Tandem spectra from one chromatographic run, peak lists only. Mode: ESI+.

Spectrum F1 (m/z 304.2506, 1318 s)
peak_mz | Int. (%)
135.9807 | 8
141.1356 | 3
154.1071 | 7
156.0544 | 4
177.0254 | 4
189.1699 | 5
202.0196 | 3
222.0383 | 4
231.2169 | 3
241.2848 | 10
244.1426 | 7
256.1111 | 4
258.2677 | 6
259.2079 | 10
268.2935 | 3
268.9557 | 3
286.2003 | 41
287.2168 | 100

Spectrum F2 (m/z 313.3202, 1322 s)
peak_mz | Int. (%)
85.0012 | 22
124.1589 | 25
147.0941 | 30
163.0272 | 26
183.1004 | 87
201.0437 | 22
205.0599 | 49
239.2009 | 100
241.1098 | 93
243.1642 | 33
253.2208 | 77
257.2126 | 33
269.2891 | 32
277.1821 | 25
278.1676 | 22
281.3037 | 40
295.1353 | 86
303.2577 | 21

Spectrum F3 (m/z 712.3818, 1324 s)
peak_mz | Int. (%)
264.3248 | 6
291.1349 | 6
372.0729 | 7
414.3571 | 7
492.5947 | 8
526.2612 | 7
571.6932 | 24
591.5006 | 23
614.4304 | 6
624.6166 | 6
625.3165 | 11
653.4811 | 15
654.3571 | 100
681.2426 | 6
693.3854 | 19
694.4423 | 36
695.6849 | 8
703.2720 | 14

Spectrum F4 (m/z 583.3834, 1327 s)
peak_mz | Int. (%)
163.1117 | 3
219.1741 | 100
337.0233 | 5
338.0267 | 6
339.0283 | 4
393.0859 | 5
394.0892 | 9
395.0915 | 8
470.1205 | 4
471.1230 | 6
526.1833 | 12
527.1860 | 29

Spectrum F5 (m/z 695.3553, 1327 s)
peak_mz | Int. (%)
341.3509 | 37
393.1085 | 28
425.3122 | 42
430.2523 | 29
538.2632 | 48
555.2742 | 14
582.6299 | 26
598.5601 | 73
609.4383 | 18
624.0081 | 42
637.3761 | 31
644.3868 | 19
661.6981 | 31
677.7710 | 28
678.5552 | 100
679.5723 | 23
684.2995 | 13
688.6839 | 50

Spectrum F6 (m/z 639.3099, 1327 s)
peak_mz | Int. (%)
337.0233 | 4
338.0268 | 3
339.0281 | 2
393.0856 | 4
394.0891 | 9
395.0912 | 7
470.1208 | 2
471.1232 | 3
525.1761 | 2
526.1833 | 15
527.1859 | 34
582.2456 | 22
583.2485 | 100
639.3113 | 14

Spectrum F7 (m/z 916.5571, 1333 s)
peak_mz | Int. (%)
95.0856 | 2
109.1008 | 2
184.0731 | 4
187.1935 | 2
239.0440 | 3
291.9659 | 2
337.0228 | 18
393.0849 | 27
469.1165 | 10
525.1791 | 51
526.1653 | 2
567.2588 | 2
581.2405 | 100
637.3054 | 5

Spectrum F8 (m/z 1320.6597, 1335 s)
peak_mz | Int. (%)
411.1530 | 13
660.4781 | 36
890.3137 | 10
958.8135 | 7
986.7179 | 9
1010.1508 | 16
1043.4031 | 13
1048.1056 | 7
1111.4404 | 7
1220.5525 | 100
1235.7020 | 6
1242.6993 | 7
1246.9648 | 19
1280.3840 | 21
1307.2566 | 4

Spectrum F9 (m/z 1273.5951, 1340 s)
peak_mz | Int. (%)
469.2994 | 2
525.1727 | 13
581.2653 | 42
637.3197 | 100

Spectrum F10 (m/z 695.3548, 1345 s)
peak_mz | Int. (%)
184.0176 | 28
295.3246 | 17
353.1146 | 52
421.2180 | 39
422.3621 | 18
483.4630 | 31
492.2485 | 46
609.4733 | 38
621.2972 | 59
636.6415 | 59
641.2037 | 22
642.5713 | 17
677.3720 | 100

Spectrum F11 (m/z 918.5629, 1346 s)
peak_mz | Int. (%)
341.3335 | 20
637.3538 | 31
638.5068 | 100
639.3824 | 27
690.4263 | 32
712.1357 | 21
724.5176 | 22
795.2666 | 7
824.6492 | 33
831.6378 | 33
859.4291 | 36
860.5575 | 36
882.6052 | 29
886.7097 | 26
900.7804 | 30
916.7706 | 19

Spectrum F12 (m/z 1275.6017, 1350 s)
peak_mz | Int. (%)
469.2338 | 5
525.3391 | 15
526.2386 | 14
527.4111 | 4
581.2864 | 27
582.2443 | 55
583.3320 | 19
637.3176 | 66
638.3140 | 100
639.3235 | 60
639.9250 | 6
1175.0521 | 3

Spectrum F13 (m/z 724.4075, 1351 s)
peak_mz | Int. (%)
253.1411 | 13
279.1765 | 36
304.0635 | 25
347.3948 | 18
392.3121 | 78
518.6256 | 29
600.3491 | 13
609.1361 | 88
626.5345 | 98
642.3002 | 75
645.4546 | 65
664.3505 | 71
668.2889 | 49
671.0571 | 51
681.3459 | 100
689.5151 | 69
691.8145 | 68
707.6504 | 94

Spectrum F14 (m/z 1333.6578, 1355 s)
peak_mz | Int. (%)
377.9684 | 16
565.8364 | 13
601.9180 | 14
616.6208 | 31
697.4117 | 100
699.1693 | 23
813.7395 | 13
867.5388 | 29
973.4603 | 14
1051.9410 | 74
1090.5381 | 38
1108.6637 | 19
1213.6396 | 19
1250.5841 | 49
1272.1512 | 13
1277.8138 | 27
1302.1509 | 68
1315.8147 | 87

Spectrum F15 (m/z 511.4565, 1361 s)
peak_mz | Int. (%)
129.0430 | 17
133.0784 | 13
141.0317 | 20
230.9485 | 37
255.2310 | 16
258.9595 | 38
320.1844 | 12
326.4011 | 31
341.3033 | 57
343.2126 | 26
361.0810 | 15
381.2112 | 16
445.3144 | 13
454.2903 | 37
488.0432 | 20
493.3459 | 100
494.4954 | 46
498.2002 | 13

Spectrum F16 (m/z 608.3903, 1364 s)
peak_mz | Int. (%)
184.0149 | 100
329.2158 | 3
336.4159 | 5
409.1799 | 5
421.0943 | 2
432.3233 | 2
475.7612 | 2
491.4502 | 5
505.4813 | 5
507.6062 | 6
523.0860 | 13
549.2015 | 3
552.4478 | 5
590.4448 | 19
591.3149 | 6
592.1713 | 3
593.2254 | 3

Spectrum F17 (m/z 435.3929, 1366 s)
peak_mz | Int. (%)
154.0677 | 42
171.0978 | 100
322.9639 | 3
400.3846 | 4
417.3902 | 6
418.3406 | 83
435.3942 | 3

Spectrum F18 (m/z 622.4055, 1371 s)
peak_mz | Int. (%)
184.1463 | 100
237.1009 | 9
242.7292 | 9
265.2798 | 9
295.1827 | 12
339.9298 | 94
353.0470 | 7
354.2769 | 12
391.2899 | 30
449.3749 | 18
463.2814 | 12
482.2983 | 20
535.3423 | 21
566.2015 | 50
579.5450 | 21
584.1877 | 8
590.6714 | 21
594.3986 | 23

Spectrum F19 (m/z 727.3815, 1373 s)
peak_mz | Int. (%)
184.0728 | 60
219.1745 | 12
227.2008 | 5
259.9413 | 4
313.1219 | 7
369.1813 | 41
404.1724 | 4
434.9330 | 4
473.9382 | 4
476.0742 | 4
543.3611 | 11
544.3668 | 8
557.2035 | 20
613.2677 | 83
628.5140 | 4
667.3579 | 4
669.3302 | 100
727.3756 | 13

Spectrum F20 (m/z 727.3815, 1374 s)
peak_mz | Int. (%)
184.0430 | 2
443.2380 | 2
543.3760 | 2
585.3738 | 3
628.6111 | 8
629.5984 | 4
667.3055 | 22
668.3224 | 13
669.4136 | 100
671.4703 | 4
681.6267 | 2
683.3344 | 3
684.5190 | 5
706.0028 | 2
708.6215 | 13
709.4034 | 6

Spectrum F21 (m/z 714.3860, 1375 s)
peak_mz | Int. (%)
181.0258 | 29
189.0310 | 5
227.0464 | 5
241.0622 | 2
245.0934 | 9
257.0572 | 2
283.1091 | 15
283.2629 | 3
297.1248 | 2
313.1198 | 39
339.1716 | 3
353.1876 | 2
369.1819 | 100
383.1977 | 3
501.1432 | 5
557.2061 | 52
613.2685 | 67
669.3311 | 25

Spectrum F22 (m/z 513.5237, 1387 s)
peak_mz | Int. (%)
256.2137 | 49
257.1875 | 100
258.1886 | 56

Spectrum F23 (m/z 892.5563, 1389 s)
peak_mz | Int. (%)
94.0840 | 3
184.0728 | 100
185.0763 | 4
256.2624 | 72
257.2667 | 41
258.2682 | 8
393.0854 | 9
457.0425 | 3
511.5231 | 4
525.1783 | 17
581.2409 | 88
635.2883 | 9
636.2914 | 39
637.2963 | 66
709.4644 | 30
769.4820 | 4
833.4640 | 10
889.8090 | 4

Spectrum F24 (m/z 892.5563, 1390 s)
peak_mz | Int. (%)
635.4161 | 9
636.5316 | 19
637.3132 | 99
640.4026 | 7
709.6262 | 17
751.5132 | 14
768.7520 | 6
769.4980 | 16
774.8727 | 7
794.7229 | 6
805.6290 | 23
807.4261 | 10
815.6256 | 7
833.4658 | 100
849.5157 | 26
856.4985 | 16
874.5754 | 87
875.8264 | 10

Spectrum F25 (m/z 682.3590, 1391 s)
peak_mz | Int. (%)
261.1410 | 23
341.2935 | 38
358.1419 | 30
395.2966 | 23
416.2356 | 25
541.4100 | 67
543.4230 | 21
558.7050 | 23
580.1987 | 41
592.2918 | 22
624.4050 | 35
637.3707 | 31
638.3265 | 48
639.6357 | 54
651.5479 | 34
664.4287 | 100
665.6729 | 75
672.8475 | 28

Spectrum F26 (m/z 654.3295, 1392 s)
peak_mz | Int. (%)
179.2043 | 22
239.1807 | 27
341.4139 | 33
345.3243 | 18
380.3043 | 22
385.1902 | 19
449.2708 | 19
465.2129 | 26
530.4490 | 33
551.2074 | 20
556.2195 | 21
567.3360 | 30
581.7181 | 19
586.4005 | 24
599.3580 | 100
611.4727 | 21
637.0530 | 50
639.7959 | 20

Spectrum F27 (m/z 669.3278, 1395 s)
peak_mz | Int. (%)
181.0256 | 23
182.0290 | 3
189.0308 | 4
245.0932 | 8
246.0975 | 3
283.1085 | 11
284.1123 | 7
313.1194 | 28
314.1226 | 20
369.1817 | 70
370.1850 | 76
502.1461 | 3
529.3455 | 3
557.2051 | 22
558.2081 | 52
613.2669 | 24
614.2714 | 100
669.3242 | 4

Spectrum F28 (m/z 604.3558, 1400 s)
peak_mz | Int. (%)
463.3280 | 100
464.4652 | 2
586.3977 | 2

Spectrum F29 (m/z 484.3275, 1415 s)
peak_mz | Int. (%)
97.1002 | 3
109.1013 | 3
136.9860 | 2
184.0728 | 7
251.2156 | 2
312.3166 | 6
341.3043 | 27
342.3075 | 19
343.3106 | 100
371.1068 | 2
409.7297 | 2
416.6713 | 2
438.8803 | 2
439.3377 | 3
452.8443 | 2
466.2344 | 3

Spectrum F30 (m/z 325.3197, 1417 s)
peak_mz | Int. (%)
97.1119 | 5
139.1616 | 5
153.1342 | 5
205.1969 | 8
212.9924 | 11
221.1924 | 6
243.1497 | 25
251.2081 | 6
253.2881 | 11
257.1734 | 100
264.3141 | 5
267.3225 | 13
273.1649 | 8
278.1901 | 6
279.2171 | 21
289.3234 | 6
307.2712 | 93
308.0351 | 5

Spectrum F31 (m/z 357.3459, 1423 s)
peak_mz | Int. (%)
95.1243 | 10
115.1152 | 17
117.0612 | 15
135.1388 | 14
159.0190 | 9
161.0332 | 15
171.1029 | 9
213.1438 | 21
245.1064 | 32
255.1807 | 12
257.1967 | 11
265.1360 | 33
267.0400 | 8
269.0618 | 81
283.2829 | 13
297.2898 | 18
312.2883 | 21
339.2817 | 100

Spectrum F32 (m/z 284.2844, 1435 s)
peak_mz | Int. (%)
136.0666 | 2
157.1389 | 2
164.1446 | 3
165.1505 | 3
171.1953 | 2
227.2515 | 3
247.2818 | 6
248.2139 | 20
249.2001 | 50
266.2013 | 33
267.1878 | 100

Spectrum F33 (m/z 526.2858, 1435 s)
peak_mz | Int. (%)
167.9793 | 28
185.9898 | 3
465.2342 | 100
483.2440 | 4
526.2869 | 63

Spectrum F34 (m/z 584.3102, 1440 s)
peak_mz | Int. (%)
185.0425 | 10
299.1855 | 30
342.2359 | 10
344.1194 | 11
442.4361 | 89
443.1803 | 100
443.8198 | 23
466.3283 | 11
486.5466 | 21
526.2067 | 15
527.2274 | 10
528.4267 | 49
540.0354 | 17
548.1036 | 13
563.6125 | 10
565.3637 | 34
566.4033 | 54
567.2974 | 14

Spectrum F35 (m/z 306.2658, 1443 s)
peak_mz | Int. (%)
247.0031 | 41
288.3175 | 100

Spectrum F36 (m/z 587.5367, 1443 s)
peak_mz | Int. (%)
304.2833 | 27
305.2684 | 48
306.3128 | 19
320.1421 | 12
341.2997 | 23
396.2789 | 43
446.5092 | 26
447.3633 | 46
489.3910 | 56
513.5076 | 14
527.3868 | 16
542.3294 | 21
543.4112 | 15
545.2546 | 38
552.4932 | 13
569.3338 | 100
570.4138 | 59
578.4488 | 12

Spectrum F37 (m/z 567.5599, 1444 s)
peak_mz | Int. (%)
184.0059 | 20
246.0620 | 11
282.2869 | 29
341.2138 | 17
426.3160 | 75
457.0153 | 13
462.1599 | 14
467.4444 | 11
477.4697 | 40
495.4664 | 20
505.4601 | 13
507.3475 | 12
508.0992 | 19
510.2891 | 11
511.7478 | 12
523.5118 | 17
524.3840 | 14
549.4902 | 100

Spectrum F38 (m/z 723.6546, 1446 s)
peak_mz | Int. (%)
151.9327 | 13
184.0727 | 100
225.0282 | 13
258.7918 | 15
260.0699 | 13
276.9751 | 13
287.2968 | 12
300.9084 | 16
301.2502 | 31
471.9787 | 17
502.1467 | 14
537.2071 | 14

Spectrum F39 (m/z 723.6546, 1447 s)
peak_mz | Int. (%)
341.2971 | 9
448.4212 | 9
467.3557 | 24
582.5411 | 100
599.8041 | 13
603.6263 | 10
625.5768 | 86
626.4484 | 15
636.5183 | 19
663.4911 | 22
664.2377 | 17
667.5367 | 15
678.9580 | 17
680.4127 | 35
687.6084 | 10
691.7369 | 11
705.3538 | 72
706.3522 | 38

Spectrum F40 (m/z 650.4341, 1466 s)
peak_mz | Int. (%)
184.9591 | 5
202.1320 | 7
229.2507 | 5
254.2291 | 11
310.1297 | 12
382.1243 | 6
384.2414 | 11
465.4885 | 9
491.4191 | 5
503.5002 | 8
510.3967 | 12
527.4877 | 7
565.1771 | 7
570.5508 | 9
590.0530 | 5
591.5113 | 6
592.5671 | 11
650.4283 | 100

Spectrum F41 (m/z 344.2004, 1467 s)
peak_mz | Int. (%)
165.0009 | 30
178.9755 | 18
190.2021 | 93
205.0782 | 77
245.0986 | 44
273.1858 | 58
278.3294 | 100
315.1246 | 67

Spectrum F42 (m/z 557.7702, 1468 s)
peak_mz | Int. (%)
267.1967 | 34
313.2259 | 73
324.3921 | 38
341.3631 | 34
362.3685 | 38
369.3310 | 23
416.4407 | 44
456.3991 | 22
487.4587 | 42
501.1718 | 100
505.5827 | 31
514.1691 | 26
522.3663 | 38
523.6136 | 19
529.5073 | 19
530.4583 | 42
539.4159 | 66
541.5492 | 22

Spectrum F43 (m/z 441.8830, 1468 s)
peak_mz | Int. (%)
101.0596 | 2
109.1010 | 2
111.0444 | 3
157.8968 | 5
231.0563 | 15
301.2524 | 100
301.7534 | 16
302.2406 | 4
383.3124 | 2

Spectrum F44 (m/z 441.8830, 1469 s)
peak_mz | Int. (%)
301.1999 | 100
301.8394 | 26

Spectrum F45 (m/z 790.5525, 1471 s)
peak_mz | Int. (%)
183.9928 | 6
478.3759 | 4
496.5164 | 4
506.2940 | 6
524.2794 | 6
572.2831 | 5
588.5349 | 4
605.5167 | 5
649.6609 | 16
658.6564 | 5
692.5602 | 23
703.4645 | 9
732.3794 | 4
747.5742 | 15
754.6184 | 8
758.4993 | 4
772.4910 | 100
777.9517 | 5

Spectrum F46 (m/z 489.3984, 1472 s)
peak_mz | Int. (%)
401.0246 | 55
457.4693 | 100

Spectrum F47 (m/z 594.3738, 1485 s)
peak_mz | Int. (%)
141.9163 | 3
172.0182 | 2
237.1615 | 2
339.9496 | 11
341.2465 | 74
392.3442 | 7
440.4479 | 3
453.2777 | 10
464.2798 | 22
482.2989 | 100
524.2653 | 2
575.5231 | 2
576.4678 | 18
594.3667 | 12

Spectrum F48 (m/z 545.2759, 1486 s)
peak_mz | Int. (%)
135.1031 | 6
173.9704 | 4
187.1296 | 7
267.1243 | 5
324.1682 | 8
342.2511 | 5
359.2467 | 5
396.3697 | 12
404.1352 | 9
435.2762 | 100
447.3221 | 12
459.8433 | 6
489.4810 | 5
498.5342 | 15
502.1330 | 7
526.4030 | 12
527.2087 | 13
528.2207 | 10

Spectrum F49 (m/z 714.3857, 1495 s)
peak_mz | Int. (%)
181.0255 | 5
184.0726 | 22
195.0410 | 4
245.0925 | 4
283.1083 | 6
313.1192 | 22
339.1681 | 2
341.3039 | 2
369.1812 | 59
383.1965 | 3
501.1441 | 2
557.2048 | 43
573.4111 | 2
594.3115 | 3
613.2672 | 100
669.3295 | 63

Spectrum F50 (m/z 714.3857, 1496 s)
peak_mz | Int. (%)
408.1461 | 36
480.4113 | 37
572.4808 | 56
573.6423 | 38
594.2172 | 41
602.4515 | 42
615.4012 | 38
616.5620 | 93
629.1560 | 46
655.1464 | 77
657.7166 | 49
658.4171 | 43
669.4233 | 50
670.4625 | 91
671.5040 | 55
677.3014 | 42
683.2588 | 40
696.3981 | 100

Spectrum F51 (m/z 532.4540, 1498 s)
peak_mz | Int. (%)
104.1069 | 4
110.0599 | 100
190.0257 | 7
264.0625 | 59
294.3149 | 4
375.1710 | 38
397.3305 | 6
431.2337 | 63
473.2995 | 7
487.2960 | 44

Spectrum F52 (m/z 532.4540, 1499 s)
peak_mz | Int. (%)
235.0579 | 30
264.0764 | 20
266.0879 | 12
294.3090 | 26
365.1924 | 16
418.3529 | 19
431.2758 | 12
432.2697 | 14
447.1880 | 25
449.0526 | 20
469.5048 | 26
471.1593 | 13
473.3908 | 100
475.4441 | 9
487.2936 | 47
488.3428 | 20
514.3519 | 21
515.3647 | 21

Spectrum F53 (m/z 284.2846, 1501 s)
peak_mz | Int. (%)
157.1863 | 2
164.1306 | 3
179.1637 | 3
192.1321 | 2
199.1881 | 3
200.2526 | 2
213.1267 | 2
228.1829 | 3
247.1910 | 7
248.2149 | 16
249.1945 | 50
266.2351 | 37
267.2479 | 100

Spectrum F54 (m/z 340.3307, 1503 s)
peak_mz | Int. (%)
95.0855 | 100
97.1012 | 63
106.8474 | 49
109.1005 | 95
127.0736 | 41
135.1124 | 40
179.7792 | 40
201.8228 | 36
206.1677 | 40
209.0803 | 63
212.2637 | 39
215.9306 | 37
248.2373 | 50
254.7557 | 35
265.2516 | 47
282.2768 | 56
322.3083 | 56
324.9888 | 75

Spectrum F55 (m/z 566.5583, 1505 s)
peak_mz | Int. (%)
227.2526 | 7
249.1884 | 4
266.2579 | 5
282.3035 | 40
283.2464 | 92
284.2102 | 100
285.2503 | 38
335.3415 | 8
348.1823 | 5
392.3695 | 6
425.3435 | 88
426.3359 | 7
469.4001 | 9
506.2363 | 5
548.3962 | 26
549.3477 | 18
550.3448 | 9
554.9669 | 19

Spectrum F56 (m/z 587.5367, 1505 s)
peak_mz | Int. (%)
253.0642 | 7
277.1573 | 7
343.2240 | 6
392.2432 | 100
392.9165 | 6
434.3210 | 5
447.3651 | 24
489.4264 | 27
499.3911 | 9
513.4283 | 11
529.3260 | 11
531.4090 | 38
544.7609 | 18
545.3809 | 29
569.2073 | 15
570.2947 | 16
572.4189 | 9
578.0359 | 7

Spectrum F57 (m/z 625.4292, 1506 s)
peak_mz | Int. (%)
173.1857 | 29
283.0218 | 21
305.2718 | 14
325.2178 | 19
339.4140 | 100
341.2383 | 46
342.2263 | 33
397.2043 | 14
403.3456 | 27
406.1274 | 53
407.1446 | 64
419.0251 | 18
437.2958 | 31
497.5231 | 19
527.3559 | 22
569.2457 | 21
581.1418 | 43
607.6053 | 81

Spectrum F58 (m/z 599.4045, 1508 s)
peak_mz | Int. (%)
219.1738 | 83
220.1771 | 100
221.1801 | 40
344.2001 | 5

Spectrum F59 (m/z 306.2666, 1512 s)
peak_mz | Int. (%)
198.1763 | 5
236.8505 | 5
237.8082 | 6
306.2641 | 100

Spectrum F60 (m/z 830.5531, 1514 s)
peak_mz | Int. (%)
183.9750 | 32
478.4109 | 2
611.5319 | 3
629.5842 | 2
644.5635 | 3
672.4478 | 13
673.5328 | 3
689.5876 | 3
743.5706 | 2
794.5776 | 41
812.5886 | 100

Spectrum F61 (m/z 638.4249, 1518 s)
peak_mz | Int. (%)
218.1084 | 3
354.2820 | 6
372.1661 | 10
373.1904 | 2
448.2385 | 2
514.4490 | 3
540.5362 | 8
558.3990 | 4
559.5349 | 2
581.2704 | 11
582.2697 | 100
583.2532 | 4
638.4318 | 79

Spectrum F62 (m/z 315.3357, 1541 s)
peak_mz | Int. (%)
123.0518 | 20
135.0090 | 8
161.1089 | 8
187.1065 | 28
195.1986 | 13
203.2125 | 20
215.1841 | 13
237.1826 | 10
241.1158 | 42
243.2324 | 15
259.1477 | 21
264.9146 | 11
269.1692 | 72
270.0511 | 14
270.7492 | 12
283.2534 | 9
297.2315 | 100
298.1670 | 29

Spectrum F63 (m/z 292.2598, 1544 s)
peak_mz | Int. (%)
110.9243 | 10
136.0518 | 7
162.1467 | 10
170.1980 | 17
178.1096 | 9
207.0455 | 17
219.2282 | 10
222.1311 | 53
236.1218 | 10
247.0309 | 42
250.2237 | 9
256.2042 | 10
257.3129 | 11
262.0636 | 10
264.2865 | 24
273.2686 | 7
274.1911 | 100
275.1172 | 59

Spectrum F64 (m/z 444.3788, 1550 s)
peak_mz | Int. (%)
231.9048 | 4
265.2586 | 4
284.3419 | 4
293.2286 | 4
311.3008 | 15
337.2976 | 5
348.4292 | 4
359.3494 | 5
360.3778 | 4
381.3168 | 50
385.3038 | 5
386.2759 | 7
389.2688 | 4
399.3620 | 100
426.3394 | 23
427.3673 | 46
428.3950 | 3
429.1528 | 9

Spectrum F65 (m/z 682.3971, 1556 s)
peak_mz | Int. (%)
222.1093 | 2
229.2655 | 3
244.0575 | 2
321.3728 | 3
342.1558 | 4
377.2863 | 4
443.0272 | 4
450.2096 | 3
512.0422 | 3
533.3674 | 2
584.5472 | 6
597.3911 | 4
623.4072 | 3
624.4347 | 9
626.1898 | 3
637.3019 | 100
638.0963 | 4
664.2711 | 7

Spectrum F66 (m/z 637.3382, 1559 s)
peak_mz | Int. (%)
165.0311 | 17
229.0986 | 3
239.0829 | 3
241.0623 | 8
297.1249 | 13
353.1875 | 100
354.1903 | 6
469.1554 | 2
525.2188 | 28
526.2211 | 3
581.2800 | 99
582.2849 | 9
637.3417 | 89

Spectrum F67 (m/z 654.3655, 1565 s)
peak_mz | Int. (%)
291.0652 | 15
341.3522 | 38
360.1844 | 34
384.0332 | 26
388.3690 | 46
398.2557 | 100
412.1044 | 29
441.3482 | 30
450.3799 | 14
465.6916 | 47
483.4450 | 19
510.4389 | 18
513.7376 | 40
530.4017 | 28
531.4247 | 19
593.2703 | 44
596.3241 | 33
610.3297 | 23

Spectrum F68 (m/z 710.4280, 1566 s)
peak_mz | Int. (%)
189.1264 | 3
353.1866 | 20
525.2180 | 4
569.4225 | 6
581.2774 | 41
637.3402 | 100
710.4321 | 9

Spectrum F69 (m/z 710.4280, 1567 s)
peak_mz | Int. (%)
569.6052 | 3
624.5770 | 2
637.3604 | 100
691.8047 | 2
692.5027 | 3

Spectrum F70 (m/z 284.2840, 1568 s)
peak_mz | Int. (%)
150.1273 | 2
151.1334 | 2
164.1607 | 2
165.1668 | 2
171.2072 | 3
186.1519 | 3
199.2007 | 2
224.1573 | 2
227.1728 | 3
228.1628 | 2
247.2679 | 6
248.1830 | 36
249.1920 | 49
265.2124 | 2
266.2112 | 63
267.2208 | 100

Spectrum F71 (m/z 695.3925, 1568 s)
peak_mz | Int. (%)
115.0750 | 8
117.0902 | 7
133.0851 | 9
140.1204 | 5
165.0306 | 19
168.0410 | 6
170.1534 | 7
184.0728 | 20
241.0610 | 6
274.1388 | 5
297.1262 | 12
353.1866 | 100
525.2134 | 20
529.4117 | 5
581.2771 | 96
596.4207 | 5
614.4452 | 5
637.3405 | 86

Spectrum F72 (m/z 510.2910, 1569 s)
peak_mz | Int. (%)
167.9793 | 48
449.2390 | 100
467.2491 | 4
510.2912 | 63

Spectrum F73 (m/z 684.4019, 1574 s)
peak_mz | Int. (%)
341.0173 | 2
353.1872 | 8
354.1905 | 14
355.0701 | 2
355.1931 | 10
359.0279 | 3
526.2189 | 2
527.2221 | 4
543.4034 | 13
582.2814 | 13
583.2852 | 40
638.3436 | 13
639.3469 | 100

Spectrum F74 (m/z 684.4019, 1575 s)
peak_mz | Int. (%)
295.1928 | 3
341.0927 | 5
342.3092 | 2
355.0798 | 2
429.0669 | 11
543.4754 | 39
586.5753 | 3
625.3397 | 4
628.3628 | 21
638.4179 | 15
639.3963 | 100
640.4838 | 4
666.6403 | 9

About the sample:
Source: Mus musculus
Mass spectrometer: LTQ Orbitrap Velos
Study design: Lipidomics of C57BL/6J mouse cortex after infection with wild-type West Nile virus, an E218A mutant, or mock inoculation with PBS. Samples were collected at 1, 2, 4 and 6 days after infection with 5 mice per group.
Treatment: mock (PBS)
Time: 1 days
Material: brain cortex
Method: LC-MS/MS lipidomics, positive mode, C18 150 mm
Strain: C57BL/6J
Extract: MPLEx chloroform/methanol, lipid phase
Project: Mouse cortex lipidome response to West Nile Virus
